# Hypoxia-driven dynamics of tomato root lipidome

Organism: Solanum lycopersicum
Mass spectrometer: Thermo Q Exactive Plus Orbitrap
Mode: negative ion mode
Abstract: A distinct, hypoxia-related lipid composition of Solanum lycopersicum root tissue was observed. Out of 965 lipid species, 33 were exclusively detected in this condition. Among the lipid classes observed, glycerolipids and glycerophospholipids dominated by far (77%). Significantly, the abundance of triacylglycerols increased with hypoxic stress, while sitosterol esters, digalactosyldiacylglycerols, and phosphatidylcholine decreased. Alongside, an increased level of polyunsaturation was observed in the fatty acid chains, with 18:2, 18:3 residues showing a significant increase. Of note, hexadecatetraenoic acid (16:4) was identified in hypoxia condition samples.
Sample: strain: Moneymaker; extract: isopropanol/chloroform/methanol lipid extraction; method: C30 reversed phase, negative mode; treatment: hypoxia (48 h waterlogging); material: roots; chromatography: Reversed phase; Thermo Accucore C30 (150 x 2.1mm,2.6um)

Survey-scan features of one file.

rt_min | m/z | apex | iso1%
23.44 | 200.858 | 3.3e5 | -
23.44 | 423.421 | 3.3e5 | 34
23.44 | 226.978 | 3.2e5 | -
23.44 | 601.484 | 2.6e5 | 45
23.44 | 415.224 | 1.8e5 | -
23.44 | 114.989 | 1.5e5 | -
23.44 | 136.890 | 1.4e5 | -
23.44 | 551.199 | 1.4e5 | 32
23.44 | 259.901 | 1.3e5 | -
23.44 | 407.169 | 1.2e5 | -
23.44 | 303.899 | 1.1e5 | -
23.44 | 160.990 | 1.0e5 | -
23.44 | 930.726 | 1.0e5 | 66
23.44 | 583.136 | 9.7e4 | -
23.44 | 334.855 | 9.4e4 | -
23.44 | 164.895 | 8.4e4 | -
23.44 | 201.859 | 7.7e4 | -
23.44 | 113.024 | 7.6e4 | -
23.44 | 330.857 | 7.5e4 | -
23.44 | 333.856 | 7.4e4 | -
23.44 | 116.931 | 7.2e4 | -
23.44 | 233.930 | 6.7e4 | -
23.44 | 198.941 | 6.6e4 | -
23.44 | 144.916 | 6.2e4 | -
23.46 | 668.621 | 2.1e5 | 55
23.46 | 792.634 | 9.2e4 | 60
23.46 | 115.961 | 6.5e4 | -
23.49 | 724.647 | 4.2e5 | 46
23.49 | 838.631 | 3.8e5 | 60
23.49 | 260.916 | 1.0e5 | -
23.49 | 112.945 | 8.8e4 | -
23.57 | 860.661 | 1.2e5 | -
23.57 | 996.773 | 9.6e4 | 58
23.62 | 742.658 | 7.2e4 | 44
23.63 | 112.998 | 7.1e4 | -
23.65 | 883.667 | 4.2e5 | 57
23.65 | 132.922 | 4.1e5 | -
23.65 | 898.699 | 1.9e5 | 55
23.65 | 952.738 | 1.2e5 | 58
23.67 | 112.998 | 6.7e4 | -
23.67 | 845.652 | 6.0e4 | 65
23.71 | 975.563 | 1.5e5 | 67
23.71 | 894.621 | 5.9e4 | 45
23.73 | 974.564 | 6.3e4 | -
23.75 | 585.525 | 1.1e5 | 46
23.78 | 814.634 | 6.0e4 | 44
23.80 | 637.557 | 1.6e5 | 56
23.80 | 127.039 | 6.8e4 | -
23.83 | 780.634 | 1.8e5 | 50
23.83 | 113.023 | 1.8e5 | -
23.83 | 158.967 | 7.3e4 | -
23.83 | 112.998 | 7.2e4 | -
23.85 | 644.181 | 9.7e4 | 42
23.85 | 912.670 | 6.7e4 | -
23.85 | 483.196 | 6.7e4 | -
23.88 | 158.967 | 8.7e4 | -
23.88 | 978.754 | 8.4e4 | 72
23.91 | 133.922 | 5.0e5 | 9
23.91 | 160.973 | 4.2e5 | -
23.91 | 142.928 | 3.5e5 | -
23.91 | 433.369 | 2.6e5 | 36
23.91 | 112.980 | 2.0e5 | -
23.91 | 131.914 | 1.8e5 | -
23.91 | 136.890 | 1.3e5 | -
23.91 | 156.894 | 1.2e5 | -
23.91 | 102.931 | 1.1e5 | -
23.91 | 692.620 | 7.9e4 | -
23.91 | 118.931 | 7.6e4 | -
23.91 | 115.924 | 7.2e4 | -
23.91 | 343.853 | 6.3e4 | -
23.91 | 201.858 | 6.0e4 | -
23.93 | 113.925 | 5.8e5 | -
23.93 | 537.489 | 5.0e5 | 43
23.93 | 383.259 | 4.3e5 | 33
23.93 | 792.634 | 4.2e5 | 43
23.93 | 134.893 | 4.0e5 | -
23.93 | 838.624 | 3.9e5 | 54
23.93 | 145.930 | 2.8e5 | -
23.93 | 583.495 | 2.2e5 | 31
23.93 | 190.888 | 1.4e5 | -
23.93 | 407.169 | 1.2e5 | 24
23.93 | 872.672 | 1.2e5 | -
23.93 | 228.905 | 1.1e5 | -
23.93 | 199.850 | 8.9e4 | -
23.93 | 173.925 | 7.6e4 | -
23.93 | 144.959 | 6.2e4 | -
23.96 | 189.920 | 3.8e5 | -
23.96 | 415.224 | 1.9e5 | 28
23.96 | 643.179 | 1.6e5 | -
23.96 | 134.921 | 1.2e5 | -
23.96 | 845.652 | 1.1e5 | -
23.96 | 336.856 | 1.0e5 | -
23.96 | 101.940 | 9.6e4 | -
23.96 | 187.888 | 8.2e4 | -
23.96 | 940.701 | 7.5e4 | 58
23.96 | 340.860 | 7.4e4 | -
23.99 | 112.980 | 2.3e5 | -
23.99 | 521.494 | 1.6e5 | 39
23.99 | 118.935 | 1.3e5 | -
23.99 | 218.878 | 1.2e5 | -
23.99 | 158.968 | 9.2e4 | -
23.99 | 677.552 | 8.3e4 | 45
23.99 | 699.557 | 8.1e4 | -
23.99 | 164.895 | 7.3e4 | -
23.99 | 212.849 | 6.4e4 | -
24.01 | 226.978 | 3.9e5 | -
24.01 | 118.926 | 2.7e5 | -
24.01 | 130.928 | 2.2e5 | -
24.01 | 219.878 | 2.2e5 | -
24.01 | 160.917 | 2.1e5 | -
24.01 | 162.892 | 1.7e5 | -
24.01 | 213.910 | 1.4e5 | -
24.01 | 221.878 | 1.2e5 | -
24.01 | 159.893 | 1.2e5 | -
24.01 | 101.923 | 1.2e5 | -
24.01 | 353.212 | 1.2e5 | -
24.01 | 160.892 | 1.2e5 | -
24.01 | 188.887 | 1.1e5 | -
24.01 | 184.889 | 9.6e4 | -
24.01 | 248.960 | 9.6e4 | -
24.01 | 334.855 | 9.0e4 | -
24.01 | 259.901 | 8.8e4 | -
24.01 | 180.972 | 8.6e4 | -
24.01 | 333.856 | 8.1e4 | -
24.01 | 158.892 | 7.6e4 | -
24.01 | 330.857 | 7.3e4 | -
24.01 | 158.990 | 6.4e4 | -
24.01 | 115.960 | 5.9e4 | -
24.04 | 118.923 | 4.8e5 | -
24.04 | 159.978 | 4.4e5 | -
24.04 | 258.901 | 4.3e5 | -
24.04 | 114.933 | 4.0e5 | -
24.04 | 101.932 | 3.9e5 | -
24.04 | 222.878 | 2.9e5 | -
24.04 | 220.877 | 2.5e5 | -
24.04 | 200.858 | 2.4e5 | -
24.04 | 597.189 | 2.0e5 | 44
24.04 | 112.987 | 1.9e5 | -
24.04 | 216.879 | 1.9e5 | -
24.04 | 341.858 | 1.6e5 | -
24.04 | 224.880 | 1.4e5 | -
24.04 | 128.927 | 1.0e5 | -
24.04 | 210.916 | 9.4e4 | -
24.04 | 112.990 | 8.9e4 | -
24.04 | 583.136 | 7.0e4 | -
24.04 | 161.893 | 6.7e4 | -
24.04 | 160.990 | 6.7e4 | -
24.04 | 119.923 | 6.6e4 | -
24.07 | 342.855 | 1.6e5 | -
24.07 | 980.778 | 9.3e4 | 66
24.07 | 157.900 | 7.9e4 | -
24.07 | 303.899 | 7.2e4 | -
24.07 | 189.888 | 7.1e4 | -
24.07 | 206.883 | 6.6e4 | -
24.07 | 206.972 | 6.4e4 | -
24.10 | 868.634 | 5.8e5 | 60
24.10 | 437.206 | 2.0e5 | 28
24.10 | 551.199 | 2.0e5 | 29
24.10 | 814.633 | 1.5e5 | 60
24.10 | 601.484 | 9.4e4 | -
24.10 | 423.421 | 8.8e4 | -
24.10 | 176.912 | 6.3e4 | -
24.10 | 115.941 | 6.0e4 | -
24.12 | 928.702 | 3.9e5 | 61
24.12 | 708.650 | 1.8e5 | 36
24.12 | 112.945 | 1.6e5 | -
24.12 | 966.754 | 1.4e5 | 52
24.12 | 682.636 | 6.6e4 | 43
24.12 | 744.629 | 6.4e4 | -
24.15 | 679.568 | 1.5e5 | -
24.20 | 912.715 | 8.1e4 | 73
24.25 | 983.732 | 2.1e5 | 60
24.29 | 146.922 | 4.4e5 | -
24.29 | 840.648 | 2.7e5 | 56
24.29 | 193.931 | 6.0e4 | 20
24.30 | 537.489 | 1.1e5 | -
24.33 | 113.023 | 1.7e5 | -
24.33 | 991.746 | 1.5e5 | 59
24.33 | 127.039 | 6.4e4 | -
24.38 | 726.662 | 4.2e5 | 51
24.38 | 133.922 | 3.0e5 | -
24.38 | 114.933 | 2.9e5 | -
24.38 | 679.568 | 1.5e5 | 48
24.38 | 112.944 | 1.3e5 | -
24.38 | 112.990 | 8.7e4 | -
24.38 | 794.650 | 8.4e4 | -
24.38 | 866.725 | 8.3e4 | -
24.38 | 173.925 | 7.5e4 | -
24.38 | 134.921 | 7.3e4 | -
24.38 | 600.545 | 6.9e4 | -
24.38 | 158.968 | 6.5e4 | -
24.40 | 145.923 | 4.9e5 | 11
24.40 | 156.980 | 4.5e5 | -
24.40 | 852.649 | 3.5e5 | 58
24.40 | 113.925 | 3.3e5 | -
24.40 | 101.932 | 2.2e5 | -
24.40 | 142.928 | 1.9e5 | -
24.40 | 258.901 | 1.5e5 | -
24.40 | 682.636 | 1.3e5 | 54
24.40 | 190.888 | 1.2e5 | -
24.40 | 156.894 | 1.0e5 | -
24.40 | 118.935 | 9.6e4 | -
24.40 | 213.910 | 7.5e4 | -
24.43 | 222.878 | 2.8e5 | -
24.43 | 118.923 | 2.8e5 | -
24.43 | 189.920 | 2.7e5 | -
24.43 | 145.930 | 2.2e5 | -
24.43 | 219.878 | 1.8e5 | -
24.43 | 220.877 | 1.7e5 | -
24.43 | 216.879 | 1.5e5 | -
24.43 | 342.855 | 1.3e5 | -
24.43 | 160.917 | 1.3e5 | -
24.43 | 130.928 | 1.2e5 | -
24.43 | 224.880 | 1.1e5 | -
24.43 | 643.179 | 1.0e5 | 50
24.43 | 221.878 | 1.0e5 | -
24.43 | 200.858 | 9.8e4 | -
24.43 | 160.892 | 8.5e4 | -
24.43 | 188.887 | 8.1e4 | -
24.43 | 437.436 | 7.6e4 | -
24.43 | 187.888 | 7.6e4 | -
24.43 | 407.169 | 7.5e4 | -
24.43 | 615.500 | 6.3e4 | -
24.43 | 336.856 | 6.0e4 | -
24.46 | 916.702 | 3.9e5 | 49
24.46 | 112.980 | 2.4e5 | -
24.46 | 113.024 | 1.8e5 | -
24.46 | 599.541 | 1.4e5 | -
24.46 | 131.914 | 1.1e5 | -
24.46 | 218.878 | 8.5e4 | -
24.46 | 176.912 | 7.5e4 | -
24.46 | 184.889 | 6.5e4 | -
24.46 | 290.866 | 6.3e4 | -
24.46 | 105.018 | 6.0e4 | -
24.46 | 101.923 | 6.0e4 | -
24.46 | 186.887 | 6.0e4 | -
24.48 | 663.573 | 5.9e5 | 45
24.48 | 134.893 | 2.9e5 | -
24.48 | 415.224 | 2.0e5 | 25
24.48 | 738.662 | 1.6e5 | 54
24.48 | 643.531 | 1.3e5 | 42
24.48 | 162.892 | 1.2e5 | -
24.48 | 136.890 | 9.9e4 | -
24.48 | 212.849 | 8.0e4 | -
24.51 | 353.212 | 1.2e5 | 25
24.54 | 127.039 | 7.5e4 | -
24.57 | 145.050 | 5.6e5 | -
24.57 | 383.259 | 5.1e5 | 30
24.57 | 117.018 | 2.8e5 | -
24.57 | 433.369 | 2.3e5 | 30
24.57 | 437.206 | 1.3e5 | -
24.57 | 112.998 | 1.1e5 | -
24.57 | 793.657 | 9.0e4 | -
24.57 | 210.848 | 6.7e4 | -
24.59 | 885.684 | 7.0e4 | 67
24.62 | 768.673 | 2.7e5 | 56
24.62 | 112.945 | 1.3e5 | -
24.62 | 836.660 | 8.4e4 | 71
24.62 | 882.650 | 7.2e4 | -
24.65 | 726.662 | 2.3e5 | 46
24.65 | 226.978 | 2.1e5 | -
24.65 | 997.748 | 1.9e5 | 73
24.65 | 551.199 | 1.3e5 | 35
24.65 | 597.189 | 1.2e5 | 35
24.67 | 845.651 | 9.4e4 | 51
24.70 | 897.683 | 5.9e4 | 64
24.73 | 112.998 | 7.3e4 | -
24.76 | 738.662 | 5.3e5 | 50
24.85 | 559.510 | 1.0e5 | 47
24.88 | 942.717 | 3.7e5 | 72
24.90 | 551.199 | 2.7e5 | 25
24.90 | 433.369 | 2.6e5 | 32
24.90 | 597.189 | 2.3e5 | 36
24.90 | 148.938 | 9.4e4 | -
24.90 | 160.978 | 8.0e4 | -
24.90 | 186.887 | 7.4e4 | -
24.90 | 127.039 | 7.2e4 | -
24.90 | 112.978 | 6.7e4 | -
24.93 | 118.923 | 3.6e5 | -
24.93 | 133.922 | 2.9e5 | 10
24.93 | 145.930 | 1.8e5 | -
24.93 | 437.206 | 1.7e5 | 26
24.93 | 159.893 | 1.3e5 | -
24.93 | 180.972 | 1.1e5 | -
24.93 | 112.944 | 1.1e5 | -
24.93 | 194.929 | 9.2e4 | -
24.93 | 206.972 | 8.2e4 | -
24.93 | 299.919 | 8.0e4 | -
24.93 | 257.909 | 6.5e4 | -
24.93 | 343.853 | 6.3e4 | -
24.93 | 193.931 | 6.1e4 | -
24.96 | 226.978 | 5.1e5 | -
24.96 | 248.960 | 3.2e5 | -
24.96 | 112.980 | 2.4e5 | -
24.96 | 113.023 | 2.3e5 | -
24.96 | 236.083 | 2.1e5 | -
24.96 | 101.932 | 2.0e5 | -
24.96 | 148.918 | 1.9e5 | -
24.96 | 342.855 | 1.8e5 | -
24.96 | 162.892 | 1.6e5 | -
24.96 | 221.878 | 1.5e5 | -
24.96 | 258.901 | 1.4e5 | 24
24.96 | 160.892 | 1.2e5 | -
24.96 | 130.928 | 1.2e5 | -
24.96 | 407.169 | 1.1e5 | 23
24.96 | 187.888 | 1.1e5 | -
24.96 | 980.770 | 1.0e5 | 42
24.96 | 213.910 | 1.0e5 | -
24.96 | 271.016 | 8.2e4 | -
24.96 | 183.897 | 7.8e4 | -
24.96 | 189.888 | 7.7e4 | -
24.96 | 210.916 | 7.3e4 | -
24.96 | 192.890 | 6.9e4 | -
24.96 | 287.866 | 6.9e4 | -
24.96 | 176.912 | 6.8e4 | -
24.98 | 117.935 | 5.9e5 | -
24.98 | 117.927 | 5.4e5 | 8
24.98 | 145.923 | 4.6e5 | 8
24.98 | 222.878 | 3.5e5 | -
24.98 | 156.980 | 3.5e5 | -
24.98 | 113.925 | 3.2e5 | -
24.98 | 189.920 | 3.0e5 | -
24.98 | 219.878 | 2.5e5 | -
24.98 | 114.933 | 2.4e5 | -
24.98 | 216.879 | 2.1e5 | -
24.98 | 341.857 | 1.6e5 | -
24.98 | 190.888 | 1.6e5 | -
24.98 | 224.880 | 1.6e5 | -
24.98 | 218.878 | 1.2e5 | -
24.98 | 184.889 | 1.1e5 | -
24.98 | 643.179 | 1.1e5 | -
24.98 | 118.935 | 8.5e4 | -
24.98 | 290.866 | 7.7e4 | -
24.98 | 134.921 | 6.8e4 | -
24.98 | 197.963 | 6.5e4 | -
24.98 | 161.893 | 6.5e4 | -
24.98 | 336.856 | 6.4e4 | -
24.98 | 251.885 | 6.2e4 | -
25.01 | 220.877 | 2.5e5 | -
25.01 | 100.925 | 2.2e5 | -
25.01 | 142.928 | 2.1e5 | -
25.01 | 117.918 | 1.9e5 | -
25.01 | 313.239 | 1.3e5 | -
25.01 | 131.914 | 1.2e5 | -
25.01 | 188.887 | 1.2e5 | -
25.01 | 160.917 | 1.1e5 | -
25.01 | 156.894 | 1.1e5 | -
25.01 | 200.858 | 8.2e4 | -
25.01 | 127.039 | 7.9e4 | -
25.01 | 124.990 | 7.0e4 | -
25.01 | 157.900 | 6.1e4 | -
25.01 | 164.894 | 6.1e4 | -
25.04 | 134.893 | 2.9e5 | -
25.04 | 959.733 | 2.7e5 | 61
25.04 | 212.849 | 1.2e5 | -
25.04 | 208.848 | 6.2e4 | -
25.06 | 136.890 | 8.8e4 | -
25.06 | 210.848 | 8.4e4 | -
25.06 | 209.849 | 7.2e4 | -
25.06 | 206.850 | 7.1e4 | -
25.09 | 639.573 | 9.2e4 | 57
25.09 | 740.678 | 8.4e4 | 46
25.12 | 722.667 | 1.2e5 | -
25.12 | 721.464 | 1.1e5 | 83
25.12 | 985.748 | 7.3e4 | -
25.15 | 696.652 | 4.6e5 | 50
25.15 | 683.599 | 8.9e4 | 63
25.17 | 752.678 | 2.4e5 | 42
25.23 | 116.920 | 2.7e5 | -
25.23 | 842.665 | 9.6e4 | 55
25.26 | 859.667 | 4.2e5 | 60
25.26 | 497.458 | 8.6e4 | 35
25.29 | 545.494 | 4.0e5 | 42
25.29 | 112.980 | 2.0e5 | -
25.29 | 663.573 | 7.0e4 | 40
25.31 | 142.928 | 1.8e5 | -
25.31 | 112.945 | 1.5e5 | -
25.31 | 113.025 | 7.6e4 | -
25.34 | 740.678 | 3.3e5 | 53
25.34 | 131.914 | 1.1e5 | -
25.34 | 808.665 | 8.3e4 | -
25.34 | 639.572 | 6.1e4 | -
25.37 | 973.748 | 2.6e5 | 72
25.37 | 113.023 | 2.3e5 | -
25.37 | 182.988 | 1.4e5 | -
25.37 | 627.537 | 6.2e4 | -
25.39 | 127.039 | 7.6e4 | -
25.39 | 336.856 | 6.4e4 | -
25.42 | 999.764 | 7.2e4 | -
25.45 | 116.920 | 5.7e5 | -
25.45 | 145.050 | 4.1e5 | -
25.45 | 842.665 | 1.5e5 | 45
25.45 | 180.972 | 1.0e5 | -
25.45 | 643.179 | 9.0e4 | 48
25.48 | 117.927 | 4.7e5 | -
25.48 | 145.923 | 3.9e5 | 10
25.48 | 100.925 | 2.2e5 | -
25.48 | 101.932 | 1.7e5 | -
25.48 | 209.849 | 1.1e5 | -
25.48 | 258.901 | 1.0e5 | -
